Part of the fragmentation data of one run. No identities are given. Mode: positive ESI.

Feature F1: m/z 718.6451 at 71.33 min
-----
184.0300  0.72
193.1163  0.06
253.1899  0.06
369.4012  0.25
478.5266  0.07
535.1292  0.08
558.5704  0.05
575.4718  0.16
577.7203  0.36
586.3546  0.06
620.7379  0.08
642.4238  0.05
644.4540  0.06
656.9717  0.08
660.5835  0.09
673.7856  0.12
674.8323  0.07
676.8755  0.09
682.5629  0.07
686.8511  0.09
700.5431  1.00
701.7180  0.36
-----

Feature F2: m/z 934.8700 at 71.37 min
-----
311.2773  0.09
602.8370  0.08
604.9153  0.14
605.6788  0.43
606.5820  0.49
607.7122  0.33
619.8498  0.08
628.7457  0.15
629.7877  0.10
630.7031  0.33
632.6227  0.45
633.5939  0.54
634.6760  1.00
635.6400  0.61
649.6011  0.40
650.5695  0.84
651.5104  0.09
652.7194  0.18
678.7209  0.07
900.0818  0.10
916.8173  0.10
917.9348  0.57
-----

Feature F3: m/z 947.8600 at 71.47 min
-----
325.3400  0.28
529.3845  0.24
579.6205  0.27
580.7277  0.30
601.5629  0.24
602.5651  0.45
603.6389  0.22
604.6554  0.24
605.6271  0.36
606.7307  0.45
617.5607  0.27
619.6057  0.43
620.5988  0.39
648.5983  0.95
649.6443  0.44
663.6821  0.43
665.7011  0.26
884.1577  0.28
884.8953  0.34
887.6323  0.42
929.9617  1.00
930.9813  0.72
-----

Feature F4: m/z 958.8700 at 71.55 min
-----
601.5556  0.05
602.6082  0.16
603.6172  0.16
604.6315  0.05
605.6902  0.04
629.5922  0.06
630.6249  0.17
631.6499  0.26
632.6471  0.05
633.6643  0.06
657.6399  0.08
658.6715  0.28
659.6674  0.39
660.6818  0.18
661.7018  0.18
684.7653  0.03
685.7140  0.05
687.8879  0.02
923.9094  0.13
940.7778  0.04
941.9369  1.00
942.8571  0.03
-----

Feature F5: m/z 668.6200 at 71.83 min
-----
283.1956  0.02
311.3483  0.07
369.3429  0.39
370.3421  1.00
371.3175  0.76
387.3853  0.02
551.3757  0.03
605.3903  0.04
608.5054  0.02
610.5546  0.02
623.4832  0.04
633.0649  0.04
650.6549  0.15
651.6229  0.19
660.6401  0.02
-----

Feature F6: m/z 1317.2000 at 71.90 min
-----
288.1953  0.13
339.3342  0.11
433.4457  0.13
627.6342  0.12
797.9705  0.13
928.8868  0.11
947.9135  0.15
966.7865  0.15
1021.2858  0.19
1065.7932  0.20
1098.1946  0.16
1145.3245  0.11
1170.7209  0.12
1172.3848  0.11
1218.4565  0.17
1257.4296  0.17
1271.9893  0.19
1275.3051  0.12
1298.3273  0.27
1299.3961  1.00
1300.3650  0.25
1301.4174  0.11
-----

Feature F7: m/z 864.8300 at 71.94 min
-----
537.5778  0.53
549.6169  0.05
551.5599  0.12
563.5945  1.00
564.6210  0.28
565.5998  0.69
577.5552  0.48
578.6240  0.10
579.7032  0.11
589.5585  0.03
590.7078  0.15
591.6201  0.90
593.6740  0.10
604.8710  0.04
605.6384  0.07
619.7927  0.03
788.5142  0.03
805.7386  0.05
819.8759  0.08
846.1664  0.05
847.0875  0.16
847.9440  0.46
-----

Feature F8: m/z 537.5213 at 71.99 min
-----
99.0454  0.03
123.0657  0.03
137.0647  0.03
141.0979  0.06
155.1083  0.06
169.1816  0.07
225.1577  0.12
239.2789  0.03
257.2960  0.02
281.1638  0.43
282.0273  0.10
297.2780  0.10
407.2932  0.02
477.4347  0.04
479.4631  0.03
481.2301  0.02
501.4153  0.03
504.1370  0.32
505.2579  0.03
520.0272  1.00
520.9705  0.13
-----

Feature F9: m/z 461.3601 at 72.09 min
-----
83.1070  0.08
85.1085  0.32
99.0948  0.34
113.1221  0.07
141.1003  0.76
148.9989  0.18
155.1052  0.59
167.0889  0.06
255.1798  0.02
289.1930  1.00
303.1552  0.90
307.1920  0.45
321.2035  0.42
322.1019  0.02
387.2876  0.05
403.3466  0.02
405.2297  0.05
426.4403  0.02
443.3824  0.21
444.4449  0.04
-----

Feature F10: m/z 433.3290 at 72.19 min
-----
99.1248  0.17
127.0701  0.56
141.0668  0.73
148.9752  0.21
167.1145  0.03
208.9887  0.03
210.9666  0.03
275.0726  0.97
275.7085  0.04
289.1501  1.00
293.1614  0.34
307.1715  0.28
318.8054  0.03
320.9326  0.33
322.9279  0.26
324.0246  0.03
373.3476  0.02
397.3122  0.02
415.3883  0.13
416.3639  0.05
-----

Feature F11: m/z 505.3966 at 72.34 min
-----
123.0327  0.05
223.1705  0.04
281.0705  0.07
282.0871  0.05
282.9414  0.11
293.2440  0.04
321.1495  0.03
365.3927  0.04
393.1724  0.03
417.3052  0.07
429.3492  0.05
445.3716  0.12
447.4224  0.15
459.4537  0.08
460.2658  0.11
461.2062  0.06
463.0827  0.04
469.3889  0.12
470.3483  0.03
487.3501  1.00
488.5161  0.20
497.0583  0.04
-----

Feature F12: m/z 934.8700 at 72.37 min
-----
576.5542  0.11
577.6157  0.16
578.4654  0.06
579.6060  0.09
603.5547  0.13
604.5767  0.41
605.5880  0.60
606.5952  0.49
607.6135  0.41
608.7150  0.05
631.6659  0.16
632.6371  0.57
633.6121  0.87
634.6454  0.69
635.6238  1.00
636.6595  0.20
637.6536  0.31
660.6506  0.20
661.6480  0.27
899.9900  0.05
917.0984  0.07
917.9000  0.54
-----

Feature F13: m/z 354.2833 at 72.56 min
-----
103.0664  1.00
175.0916  0.67
336.4015  0.07
337.2385  0.32
-----

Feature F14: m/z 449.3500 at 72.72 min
-----
85.0950  0.25
99.0957  0.20
100.1274  0.10
141.0484  0.68
142.0836  0.58
143.0549  0.15
148.9733  0.10
150.0193  0.05
289.1505  0.46
290.1407  0.76
291.1012  1.00
307.1478  0.08
308.1655  0.23
309.1693  0.36
389.3431  0.10
391.4062  0.07
404.2257  0.05
413.4076  0.08
430.4642  0.09
431.3175  0.64
432.1642  0.07
433.1379  0.08
-----

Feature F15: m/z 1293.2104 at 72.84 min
-----
583.4683  0.07
1040.0469  0.24
1041.2075  0.24
1041.9124  0.94
1043.1030  0.20
1047.4672  0.07
1081.8284  0.11
1084.4073  0.13
1098.1493  0.10
1194.4022  0.07
1228.2067  0.06
1233.0956  0.10
1234.2616  0.22
1236.3768  0.09
1238.4194  0.13
1258.5142  0.06
1259.7244  0.10
1262.1321  0.08
1264.3246  0.11
1275.4786  0.11
1276.4712  1.00
1277.4110  0.12
-----

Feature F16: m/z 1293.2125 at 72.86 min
-----
451.2853  0.11
518.3612  0.08
916.8948  0.09
963.0004  0.08
1039.9108  0.21
1041.8663  0.31
1093.4229  0.08
1114.5001  0.07
1146.8339  0.11
1149.4518  0.10
1163.8649  0.08
1191.3218  0.10
1205.5095  0.10
1218.9839  0.09
1233.3660  0.20
1235.0259  0.14
1238.1053  0.07
1246.4407  0.09
1251.4823  0.10
1274.5629  0.23
1275.4999  1.00
1276.3171  0.19
-----

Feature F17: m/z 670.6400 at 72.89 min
-----
311.1870  0.06
370.3589  0.10
371.3544  0.05
397.3309  0.05
414.3259  0.08
439.4461  0.06
482.4523  0.08
535.5167  0.06
572.7188  0.11
573.6024  0.05
589.5925  0.08
596.5702  0.05
607.4921  0.11
610.5686  0.06
612.5064  0.14
625.4606  0.06
634.5206  0.05
635.5095  0.13
642.6548  0.06
652.5110  1.00
653.4550  0.36
654.2914  0.06
-----

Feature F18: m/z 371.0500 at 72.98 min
-----
95.0852  0.04
109.1010  0.04
116.9676  0.39
118.9834  0.03
135.1159  0.05
136.1191  0.03
147.1162  0.05
148.1195  0.04
149.1318  0.02
159.0146  0.02
161.1316  0.05
162.1349  0.03
176.1509  0.03
184.8551  0.02
192.8970  0.02
195.0349  1.00
216.1816  0.02
260.2436  0.03
268.9486  0.09
288.2755  0.02
310.9953  0.05
-----

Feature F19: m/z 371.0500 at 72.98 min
-----
129.0030  0.13
135.1265  0.11
136.0644  0.11
147.0752  0.19
161.1194  0.18
162.1987  0.14
176.1773  0.10
194.9339  0.24
203.2203  0.11
233.2132  0.16
234.2950  0.21
241.2442  0.10
244.1943  0.35
258.2679  0.18
259.1983  0.45
260.2374  0.27
274.3419  0.17
288.2587  0.24
295.1102  0.11
329.0290  1.00
353.1566  0.26
355.1230  0.30
-----

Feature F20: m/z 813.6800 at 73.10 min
-----
183.9894  1.00
184.7988  0.03
589.6290  0.02
628.6694  0.14
739.6887  0.03
751.9163  0.02
753.7405  0.06
754.7272  0.04
755.7532  0.03
757.9207  0.02
767.9031  0.02
794.9663  0.12
795.8635  0.66
796.9094  0.03
-----

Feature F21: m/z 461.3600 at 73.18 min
-----
85.1105  0.25
99.0899  0.32
113.1524  0.03
141.0825  0.64
148.9813  0.13
155.0650  0.47
167.0329  0.04
255.2262  0.02
289.1550  1.00
303.1041  0.83
307.1910  0.40
321.1884  0.31
387.2550  0.02
405.2861  0.05
443.3126  0.21
444.4609  0.03
-----

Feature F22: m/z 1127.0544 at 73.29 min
-----
257.2216  0.05
341.3992  0.06
367.3923  0.05
395.3773  0.05
543.7076  0.05
545.5176  0.08
559.5789  0.06
565.5242  0.05
829.4941  0.06
837.6660  0.06
918.0585  0.07
1000.0101  0.07
1014.1826  0.08
1028.1779  0.14
1066.4651  0.10
1067.2958  0.12
1081.3838  0.05
1091.1558  0.07
1092.1639  0.06
1108.3569  0.25
1109.2502  0.62
1110.1132  1.00
-----

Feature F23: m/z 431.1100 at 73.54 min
-----
98.9838  1.00
100.1117  0.03
149.0441  0.02
208.9519  0.34
210.9490  0.18
316.9236  0.03
318.9216  0.03
320.9181  0.05
343.0133  0.04
361.0239  0.07
-----

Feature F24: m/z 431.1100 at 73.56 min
-----
125.1286  0.03
195.0066  0.03
208.8918  0.09
211.0037  0.08
237.0492  1.00
307.2096  0.03
318.9256  0.37
319.9122  0.02
320.9230  0.89
321.9858  0.05
341.1414  0.03
342.1227  0.03
343.0535  0.20
368.3232  0.03
371.0995  0.06
373.2667  0.03
385.3310  0.04
386.2587  0.02
395.2072  0.03
412.3371  0.07
413.2508  0.27
414.3489  0.05
-----

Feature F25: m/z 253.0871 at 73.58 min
-----
123.1364  0.03
136.9153  0.02
139.1418  0.02
151.0334  0.03
165.1444  0.03
169.0257  0.07
177.0785  0.04
179.0536  0.04
181.1414  0.02
193.0422  0.15
195.0077  0.11
197.2273  0.06
207.1195  0.07
209.2564  0.02
210.9707  1.00
217.1877  0.16
225.2151  0.03
235.1609  0.54
236.2120  0.02
-----

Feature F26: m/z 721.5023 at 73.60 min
-----
91.9593  0.06
100.1115  0.22
123.0866  0.06
156.0872  0.07
184.0722  1.00
185.0767  0.10
237.7907  0.06
266.1489  0.06
299.0469  0.06
347.7387  0.06
359.7141  0.07
394.0285  0.07
459.4104  0.06
488.0332  0.06
539.0757  0.06
612.5629  0.07
-----

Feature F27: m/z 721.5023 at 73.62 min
-----
184.0462  0.11
363.2309  0.08
465.6564  0.09
493.3577  0.13
533.2578  0.12
578.6198  0.11
589.4458  0.13
591.4738  0.14
633.6537  0.09
647.5729  0.09
661.6039  0.73
663.6492  0.10
665.6104  0.08
675.2200  0.08
675.9965  0.12
676.8496  0.12
678.9132  0.09
685.7615  0.10
686.7405  0.09
702.8330  0.09
703.7103  1.00
704.7316  0.39
-----

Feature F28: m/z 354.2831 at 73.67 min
-----
103.0673  1.00
175.0680  0.68
335.2823  0.02
336.3874  0.08
337.2494  0.30
-----

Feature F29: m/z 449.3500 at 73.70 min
-----
85.0816  0.24
99.0823  0.23
100.0949  0.15
141.0919  0.77
142.0973  0.70
143.1595  0.18
148.9796  0.09
150.0651  0.05
151.0905  0.04
289.1293  0.41
290.2060  0.99
291.1631  1.00
307.2256  0.11
308.2304  0.26
309.2937  0.39
389.2326  0.10
391.3640  0.07
413.4529  0.08
430.4621  0.08
431.4068  0.69
432.3511  0.09
433.1675  0.10
-----

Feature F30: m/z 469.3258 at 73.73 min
-----
171.0966  0.06
199.1364  0.05
213.1994  0.08
279.2320  0.05
329.1558  0.65
330.3158  0.05
337.1752  0.04
351.2785  0.05
355.2258  0.07
370.3062  0.05
381.3853  0.06
391.3590  0.08
395.3910  0.08
409.3961  0.27
410.2970  0.04
411.4058  0.16
423.4961  0.16
424.4920  0.13
433.3083  0.15
450.4543  0.30
451.3935  1.00
452.4079  0.53
-----

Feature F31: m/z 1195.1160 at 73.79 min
-----
347.3449  0.04
409.3639  0.06
619.6636  0.06
645.6881  0.04
681.8520  0.04
749.8195  0.04
755.8597  0.04
767.8624  0.04
781.9470  0.05
818.0447  0.05
885.9077  0.04
891.9220  0.04
986.1316  0.05
1022.1663  0.06
1028.0491  0.05
1096.2057  0.07
1134.3832  0.05
1135.2385  0.06
1160.5238  0.06
1176.3555  0.21
1177.3618  0.30
1178.1613  1.00
-----

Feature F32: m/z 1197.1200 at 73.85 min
-----
258.1623  0.04
261.1434  0.06
510.5350  0.04
640.4710  0.04
681.8598  0.05
824.8792  0.05
851.8934  0.07
940.0579  0.05
970.0242  0.05
1021.9866  0.05
1024.1433  0.05
1097.1578  0.05
1098.1593  0.07
1109.4973  0.09
1136.2683  0.06
1137.2627  0.04
1152.5420  0.07
1161.2310  0.07
1162.7456  0.05
1178.4781  0.26
1179.2411  0.79
1180.1670  1.00
-----

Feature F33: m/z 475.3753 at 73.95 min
-----
99.0425  0.08
113.1264  0.07
141.0532  0.17
155.1509  0.07
169.0727  0.13
237.0800  0.10
238.0737  0.12
239.0435  0.14
289.1108  0.20
303.1847  0.21
307.1430  0.16
317.2190  0.12
321.2784  0.07
335.3062  0.10
363.2023  0.10
387.4545  0.07
417.3654  0.11
419.2493  1.00
429.4424  0.07
430.2483  0.06
457.4577  0.70
458.4167  0.08
-----

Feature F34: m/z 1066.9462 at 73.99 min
-----
632.7393  0.07
704.9271  0.06
719.8107  0.11
745.8591  0.08
979.2360  0.06
1002.9890  0.06
1007.1284  0.18
1009.1837  0.07
1010.2056  0.07
1011.2217  0.12
1020.4836  0.07
1021.2933  0.06
1023.1230  0.05
1030.3735  0.05
1031.3098  0.09
1032.2998  0.09
1033.7144  0.05
1035.2238  0.05
1037.2666  0.04
1048.5262  0.25
1049.3553  1.00
1050.3215  0.35
-----

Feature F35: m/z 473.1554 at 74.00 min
-----
100.1119  0.03
103.0747  0.04
116.9675  0.20
134.9776  0.03
195.0349  1.00
237.0817  0.39
361.1523  0.02
417.2162  0.05
-----

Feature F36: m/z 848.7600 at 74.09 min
-----
547.6486  0.04
549.5393  0.46
551.5534  0.32
575.5420  1.00
576.6254  0.03
577.5942  0.41
603.6405  0.11
830.8480  0.02
831.8325  0.14
-----

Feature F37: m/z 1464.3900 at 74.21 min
-----
676.3904  0.18
1051.1498  0.23
1207.9420  0.63
1239.1642  0.34
1290.2620  0.19
1343.6648  0.30
1360.5908  0.29
1374.5848  0.13
1388.6895  0.30
1400.6196  0.43
1404.6530  0.39
1406.3967  0.47
1421.7906  0.40
1422.9990  0.24
1426.6814  0.45
1428.5985  0.24
1436.7021  0.22
1446.6461  1.00
-----

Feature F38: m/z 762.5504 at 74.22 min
-----
100.1117  0.92
124.9992  0.05
184.0722  1.00
185.0757  0.03
439.2003  0.05
495.2629  0.25
551.3250  0.11
607.3868  0.02
-----

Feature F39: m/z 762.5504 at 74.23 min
-----
184.0003  0.17
283.0448  0.02
577.6631  0.02
607.4003  0.12
663.4521  1.00
664.3190  0.03
702.6838  0.03
743.7971  0.03
744.7375  0.16
745.8831  0.11
-----

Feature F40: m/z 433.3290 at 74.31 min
-----
99.0818  0.17
127.0782  0.57
141.0614  0.59
148.9539  0.19
167.0346  0.03
210.9583  0.04
275.0834  1.00
289.0954  0.98
293.1869  0.30
307.1543  0.27
318.9566  0.06
320.8950  0.32
321.8144  0.03
322.9134  0.26
323.9968  0.03
370.2329  0.02
375.3401  0.02
414.3951  0.03
415.3753  0.16
416.2741  0.04
-----

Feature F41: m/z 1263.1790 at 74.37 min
-----
381.4178  0.08
395.4742  0.06
407.4613  0.06
477.5533  0.09
543.6483  0.06
545.8571  0.06
613.6858  0.10
619.7841  0.06
749.8360  0.06
755.7666  0.07
932.0439  0.06
958.4512  0.06
1022.0159  0.08
1150.4260  0.07
1164.1475  0.09
1176.3937  0.06
1205.4320  0.06
1227.5439  0.07
1233.1191  0.10
1244.4846  0.17
1245.4598  0.37
1246.3792  1.00
-----

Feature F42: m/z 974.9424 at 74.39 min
-----
627.6440  0.11
652.5183  0.10
675.7406  0.16
719.2542  0.13
736.8196  0.15
771.8043  0.13
789.3461  0.14
828.8761  0.09
837.4861  0.10
893.7866  0.12
898.7897  0.12
912.0470  0.15
915.1321  0.18
915.8085  0.17
917.0076  0.16
929.9127  0.13
938.8727  0.14
940.1171  0.20
941.7749  0.13
957.0293  1.00
957.8934  0.39
958.7128  0.10
-----

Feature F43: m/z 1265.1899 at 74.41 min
-----
352.3087  0.04
379.3480  0.03
552.6819  0.03
573.1499  0.04
603.7842  0.04
613.6201  0.03
615.6773  0.05
688.4825  0.03
709.9810  0.03
818.9044  0.03
819.8970  0.03
888.1146  0.03
1024.1654  0.03
1038.0477  0.03
1091.1477  0.07
1092.2626  0.05
1166.2627  0.07
1205.3026  0.08
1246.4967  0.06
1247.4230  0.32
1248.3629  1.00
1249.1254  0.03
-----

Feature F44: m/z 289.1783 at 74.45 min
-----
89.1235  0.05
97.0970  0.05
106.0330  0.49
107.1014  0.18
161.0986  0.05
179.1659  0.06
187.1608  0.04
201.1332  0.04
215.1735  0.09
227.2683  0.17
228.2144  0.15
229.1494  0.54
230.1383  0.10
231.2217  0.13
233.2643  0.10
243.1581  0.10
244.1748  0.10
247.2781  0.18
253.2755  0.15
261.2695  0.13
271.2141  1.00
272.1316  0.21
-----

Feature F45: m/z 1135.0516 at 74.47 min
-----
617.6082  0.03
811.8687  0.02
813.9062  0.04
833.9221  0.42
861.9130  1.00
862.8138  0.03
889.9144  0.08
920.7472  0.03
939.3868  0.02
1023.3645  0.03
1048.0692  0.03
1049.9886  0.03
1061.8646  0.03
1075.0681  0.06
1077.3287  0.04
1080.4985  0.02
1093.2211  0.02
1100.0601  0.05
1104.2507  0.02
1116.3698  0.11
1117.2657  0.28
1118.0649  0.21
-----

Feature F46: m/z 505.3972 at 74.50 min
-----
193.0092  0.03
239.1279  0.04
253.1418  0.04
280.9566  0.04
363.3073  0.04
376.4531  0.03
401.2709  0.03
403.4159  0.04
445.4851  0.10
447.2412  0.11
451.3827  0.03
454.4869  0.04
459.5393  0.08
460.3246  0.03
463.3564  0.05
469.5081  0.04
470.3723  0.04
477.2417  0.04
486.4789  0.11
487.4609  1.00
488.3864  0.25
497.2263  0.05
-----

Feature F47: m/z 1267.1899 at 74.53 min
-----
463.4010  0.10
507.7852  0.08
629.6581  0.07
1010.8835  0.08
1012.8696  0.07
1015.0742  0.07
1017.3236  0.07
1062.0299  0.11
1140.2142  0.07
1193.6425  0.07
1207.3351  0.13
1207.9839  0.07
1222.4043  0.19
1232.3589  0.19
1235.6089  0.08
1237.0975  0.14
1248.6747  0.15
1249.4110  0.29
1250.3328  1.00
1251.1709  0.09
1252.0381  0.10
1258.9041  0.08
-----

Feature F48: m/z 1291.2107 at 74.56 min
-----
883.1917  0.07
912.9408  0.06
1035.0693  0.06
1064.9491  0.06
1088.9893  0.05
1131.4563  0.05
1177.2240  0.06
1217.3959  0.13
1229.5046  0.09
1230.4288  0.09
1231.2112  0.12
1232.5261  0.11
1233.2252  0.16
1234.3329  0.06
1244.4813  0.12
1246.5427  0.08
1257.9924  0.05
1260.4109  0.10
1262.0372  0.11
1272.5774  0.37
1273.3608  1.00
1274.5278  0.08
-----

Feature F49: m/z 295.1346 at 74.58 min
-----
109.1294  0.03
123.0344  0.07
137.0512  0.05
149.1210  0.07
157.0860  0.03
179.1145  0.06
181.0861  0.03
183.0747  0.05
195.0541  0.04
207.1528  0.06
221.2548  0.05
235.0974  0.13
236.9892  0.40
237.9682  0.05
240.9861  0.05
249.1442  0.10
253.1591  0.04
259.2015  0.14
267.2258  0.05
276.2727  0.05
277.1759  1.00
278.1597  0.06
-----

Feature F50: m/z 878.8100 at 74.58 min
-----
95.0852  0.29
97.1009  0.12
100.1113  0.05
109.1006  0.23
111.1163  0.11
121.1004  0.10
123.1161  0.16
135.1165  0.08
137.1315  0.07
149.1322  0.06
184.0722  0.38
239.2354  0.11
247.2407  0.06
265.2514  0.19
266.2544  0.07
576.5049  0.05
577.5151  0.75
578.5189  0.46
579.5262  1.00
603.5294  0.06
604.5330  0.23
605.5442  0.84
-----

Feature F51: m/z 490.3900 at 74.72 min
-----
109.1095  0.06
123.0467  0.09
327.2282  0.09
391.3441  0.90
392.2448  0.06
402.1866  0.11
409.3270  0.10
427.3394  0.17
430.3341  0.19
431.3016  0.08
432.2556  0.16
434.4230  0.06
439.5369  0.06
444.6706  0.14
445.3648  0.46
454.2690  0.07
455.3241  0.16
456.4850  0.06
471.6947  0.16
472.4232  1.00
473.3763  0.48
481.1419  0.09
-----

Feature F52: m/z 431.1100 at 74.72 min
-----
98.9838  1.00
100.1118  0.03
208.9518  0.42
210.9489  0.22
316.9239  0.04
318.9210  0.04
320.9176  0.08
343.0138  0.05
361.0244  0.08
-----

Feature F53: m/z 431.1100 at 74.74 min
-----
125.0714  0.03
195.0742  0.03
208.9570  0.10
210.9829  0.05
237.0532  0.79
293.1709  0.03
318.9296  0.47
320.0256  0.02
320.9332  1.00
321.9821  0.05
341.1531  0.04
342.1148  0.02
343.0356  0.16
367.2233  0.03
370.6583  0.04
371.3727  0.05
373.3988  0.02
385.4097  0.03
395.3199  0.03
412.4409  0.08
413.3271  0.26
414.2878  0.04
-----

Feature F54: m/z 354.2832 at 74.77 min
-----
103.0811  1.00
175.0871  0.68
336.3850  0.08
337.2206  0.31
-----

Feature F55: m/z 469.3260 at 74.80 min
-----
139.0664  0.05
171.0255  0.05
213.1163  0.07
239.2351  0.06
329.1530  0.62
330.1306  0.07
370.2788  0.08
381.3403  0.06
391.3384  0.06
395.3305  0.06
409.3030  0.28
410.4951  0.05
411.3451  0.07
423.4578  0.21
424.3699  0.12
427.3750  0.05
433.4050  0.12
434.3718  0.06
450.4691  0.18
451.3671  1.00
452.3372  0.29
460.7316  0.08
-----

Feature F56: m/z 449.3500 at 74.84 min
-----
99.0883  0.19
100.0813  0.09
141.1356  0.83
142.1384  0.67
143.1888  0.15
149.0359  0.10
151.1377  0.06
289.2626  0.34
290.1842  0.89
291.1887  1.00
307.2227  0.10
308.2666  0.27
309.2324  0.32
337.3685  0.04
361.2902  0.06
389.4549  0.12
403.4677  0.05
413.4441  0.09
430.4588  0.06
431.4364  0.82
432.3401  0.07
433.2685  0.06
-----

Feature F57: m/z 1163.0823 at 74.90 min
-----
861.8655  1.00
862.6157  0.02
889.8877  0.92
890.9033  0.02
918.0380  0.05
1144.3757  0.02
1145.3663  0.03
-----

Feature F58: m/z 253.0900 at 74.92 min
-----
123.1324  0.03
151.1542  0.03
155.1381  0.02
165.1165  0.02
169.0018  0.08
177.1474  0.02
179.0780  0.02
193.0398  0.15
195.0037  0.10
197.2128  0.03
207.1858  0.07
211.0054  1.00
217.1418  0.10
225.2573  0.03
235.1688  0.54
236.1662  0.04
-----

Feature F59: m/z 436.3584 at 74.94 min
-----
100.1228  0.52
323.0275  0.03
324.0648  0.02
324.9479  0.03
337.2686  0.03
376.3850  0.03
391.2587  1.00
391.8961  0.04
401.3420  0.02
417.3893  0.02
418.3659  0.18
419.3103  0.08
-----

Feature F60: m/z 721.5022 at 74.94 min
-----
100.1116  0.25
106.0627  0.06
141.9240  0.06
148.8101  0.06
166.9538  0.05
184.0722  1.00
185.0759  0.08
224.2594  0.05
224.2721  0.05
253.0311  0.06
342.0085  0.07
373.0602  0.06
485.7842  0.07
545.9125  0.06
654.7473  0.06
-----

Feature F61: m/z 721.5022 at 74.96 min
-----
184.0486  0.29
483.3497  0.07
489.5514  0.07
509.4451  0.07
531.4907  0.07
537.6143  0.08
547.6063  0.11
578.6555  0.08
591.3732  0.10
592.8391  0.08
621.4933  0.07
643.6774  0.09
647.5969  0.09
661.5031  0.76
664.5415  0.08
667.7339  0.07
676.8707  0.08
685.7515  0.18
686.9120  0.08
702.8673  0.21
703.6559  1.00
704.6110  0.49
-----

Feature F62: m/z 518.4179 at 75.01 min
-----
137.0582  0.04
281.1228  0.07
327.1280  0.04
387.1905  0.08
403.3461  0.04
419.4863  0.04
420.3479  0.08
425.3275  0.05
445.3824  0.08
459.3193  0.16
461.4279  0.15
462.3113  0.04
473.5523  0.05
474.3040  0.08
475.3419  0.06
477.3659  0.06
483.4899  0.08
484.2886  0.04
500.8006  0.10
501.4821  1.00
502.4463  0.16
503.2873  0.09
-----

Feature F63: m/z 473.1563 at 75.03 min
-----
100.1118  0.03
103.0750  0.07
116.9675  0.19
134.9782  0.03
195.0349  1.00
237.0818  0.39
361.1555  0.05
417.2159  0.07
-----

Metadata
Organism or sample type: Mus musculus
Acquired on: LTQ Orbitrap Velos
Preparation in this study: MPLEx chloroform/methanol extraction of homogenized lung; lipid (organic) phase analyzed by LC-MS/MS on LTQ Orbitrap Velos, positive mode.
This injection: method: lipidomics LC-MS/MS positive mode, LTQ Orbitrap Velos; material: lung; time: 1 days
Dataset: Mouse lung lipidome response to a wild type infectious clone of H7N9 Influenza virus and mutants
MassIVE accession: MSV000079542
